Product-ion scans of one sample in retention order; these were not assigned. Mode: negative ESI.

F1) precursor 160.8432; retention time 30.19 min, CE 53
Product m/z|RA
50.5584|10
65.1974|10
68.6071|11
89.1578|12
91.9940|12
148.0084|13
160.8435|100

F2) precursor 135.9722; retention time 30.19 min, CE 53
Product m/z|RA
61.9884|100
91.9894|8
91.9939|7
135.9725|15

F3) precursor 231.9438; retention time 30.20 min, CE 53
Product m/z|RA
51.9907|6
61.9883|100
78.8960|8
91.9936|12
99.9267|27
214.1915|10

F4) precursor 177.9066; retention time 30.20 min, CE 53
Product m/z|RA
61.9884|100
71.0192|14
126.1070|16
132.0783|15
174.8551|16

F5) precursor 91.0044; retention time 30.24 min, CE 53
Product m/z|RA
54.5775|96
57.3396|100
60.6161|69
68.3977|84
72.9612|95
80.1867|96
86.1752|97
89.1713|87

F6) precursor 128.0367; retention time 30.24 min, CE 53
Product m/z|RA
51.4159|10
51.7187|10
70.4996|12
70.6990|10
70.8017|13
90.5507|12
99.2672|12
126.4211|13
128.0367|100

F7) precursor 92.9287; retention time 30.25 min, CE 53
Product m/z|RA
65.0145|71
65.9988|45
67.0491|24
92.9288|100

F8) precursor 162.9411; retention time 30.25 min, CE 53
Product m/z|RA
61.9884|100
70.1701|4
79.0528|4

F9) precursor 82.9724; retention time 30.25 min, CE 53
Product m/z|RA
51.5234|73
57.5562|78
79.3771|100

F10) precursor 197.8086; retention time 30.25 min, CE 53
Product m/z|RA
61.9884|92
68.9957|33
71.8886|29
82.1162|30
91.9911|100
162.8403|34

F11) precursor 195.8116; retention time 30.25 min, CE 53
Product m/z|RA
61.9883|40
91.9922|69
160.8438|100
184.0489|47

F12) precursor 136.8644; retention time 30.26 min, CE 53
Product m/z|RA
51.0043|26
55.0639|24
63.0277|23
65.9986|39
79.9579|27
79.9993|28
123.1404|29
136.8642|100

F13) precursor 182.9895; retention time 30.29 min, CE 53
Product m/z|RA
68.9959|100
112.9871|26

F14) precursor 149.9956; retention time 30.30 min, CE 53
Product m/z|RA
59.4346|21
64.4900|18
82.0859|21
105.2439|24
106.0060|65
149.9959|100

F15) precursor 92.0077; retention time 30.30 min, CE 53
Product m/z|RA
58.0312|100
71.5246|94

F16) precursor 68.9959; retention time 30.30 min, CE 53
Product m/z|RA
56.1997|100

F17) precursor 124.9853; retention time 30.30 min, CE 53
Product m/z|RA
56.0684|3
61.9883|100
65.8840|4
91.9894|6
96.9612|12

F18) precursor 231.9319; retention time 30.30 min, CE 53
Product m/z|RA
61.9884|100
91.9922|9
99.9273|19
158.9832|9

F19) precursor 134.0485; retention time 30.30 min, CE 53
Product m/z|RA
58.9531|22
66.0597|31
91.9905|55
92.0265|27
107.0377|44
134.0489|100

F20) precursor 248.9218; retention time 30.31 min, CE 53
Product m/z|RA
91.9884|62
91.9930|54
99.9268|100
104.8759|53
107.0949|52
140.1861|55
214.2126|47

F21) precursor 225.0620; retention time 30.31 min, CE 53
Product m/z|RA
90.8892|88
91.9922|100
138.8447|82
181.0780|99

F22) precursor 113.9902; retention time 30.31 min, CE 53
Product m/z|RA
68.6946|39
68.9960|100
69.9994|39
86.1358|40
91.9897|53

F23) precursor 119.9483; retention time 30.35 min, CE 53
Product m/z|RA
61.9883|100
75.8785|1
91.9918|1
119.9483|2

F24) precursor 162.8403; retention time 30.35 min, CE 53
Product m/z|RA
61.9883|100
91.9915|5
136.8821|4
162.8408|28

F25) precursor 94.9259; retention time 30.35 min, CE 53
Product m/z|RA
55.8587|22
56.4202|25
83.1698|24
91.9908|35
94.9261|100

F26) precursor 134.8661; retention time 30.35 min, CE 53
Product m/z|RA
65.0145|28
66.0101|14
91.9889|12
92.0264|71
95.9948|11
115.0593|12
134.8668|100

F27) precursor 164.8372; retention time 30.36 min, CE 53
Product m/z|RA
56.9827|29
61.9885|100
91.9901|42
164.8378|64

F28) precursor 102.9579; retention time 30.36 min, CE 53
Product m/z|RA
59.0138|43
61.9883|100
70.9966|30
91.9891|58
91.9938|39

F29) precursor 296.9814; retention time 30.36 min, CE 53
Product m/z|RA
66.0501|20
68.9959|100
95.0366|25
119.0517|32
167.8571|27
179.0785|25
195.2121|28

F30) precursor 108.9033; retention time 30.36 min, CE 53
Product m/z|RA
59.5766|80
67.1571|83
102.3699|100

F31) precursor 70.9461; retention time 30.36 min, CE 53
Product m/z|RA
57.1380|97
61.5425|94
63.4323|100

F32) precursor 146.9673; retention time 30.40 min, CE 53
Product m/z|RA
61.9884|100

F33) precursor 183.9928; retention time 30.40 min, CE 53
Product m/z|RA
68.9959|100
69.9992|50
112.9871|9
113.9906|22

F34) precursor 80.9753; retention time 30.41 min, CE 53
Product m/z|RA
79.3196|100

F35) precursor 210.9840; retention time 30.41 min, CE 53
Product m/z|RA
51.6031|64
61.9698|64
77.2166|75
91.9899|100
130.4347|79

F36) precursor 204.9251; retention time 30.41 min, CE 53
Product m/z|RA
50.1011|8
52.7796|8
55.5667|8
61.0367|10
61.9883|100
92.8985|11
128.5869|9
165.3743|11

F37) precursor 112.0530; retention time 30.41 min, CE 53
Product m/z|RA
60.0630|30
64.9748|25
91.9905|52
112.0533|100

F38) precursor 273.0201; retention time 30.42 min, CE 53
Product m/z|RA
68.9959|100
91.9894|55
91.9942|31
134.9129|28
139.8320|26
229.0871|36

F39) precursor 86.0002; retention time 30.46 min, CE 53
Product m/z|RA
50.0820|6
52.3699|5
72.1894|5
86.0003|100

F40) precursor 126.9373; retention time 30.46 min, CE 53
Product m/z|RA
57.9271|6
82.9466|100
108.0926|6

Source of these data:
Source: Mus musculus
Instrument: Thermo Q Exactive Orbitrap
Study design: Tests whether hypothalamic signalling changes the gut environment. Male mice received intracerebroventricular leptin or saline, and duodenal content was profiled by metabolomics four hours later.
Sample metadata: treatment: intracerebroventricular leptin; material: duodenum intestinal content; dose: 3 µg per mouse; time: 4 h after injection; treatment group: Leptin
Study: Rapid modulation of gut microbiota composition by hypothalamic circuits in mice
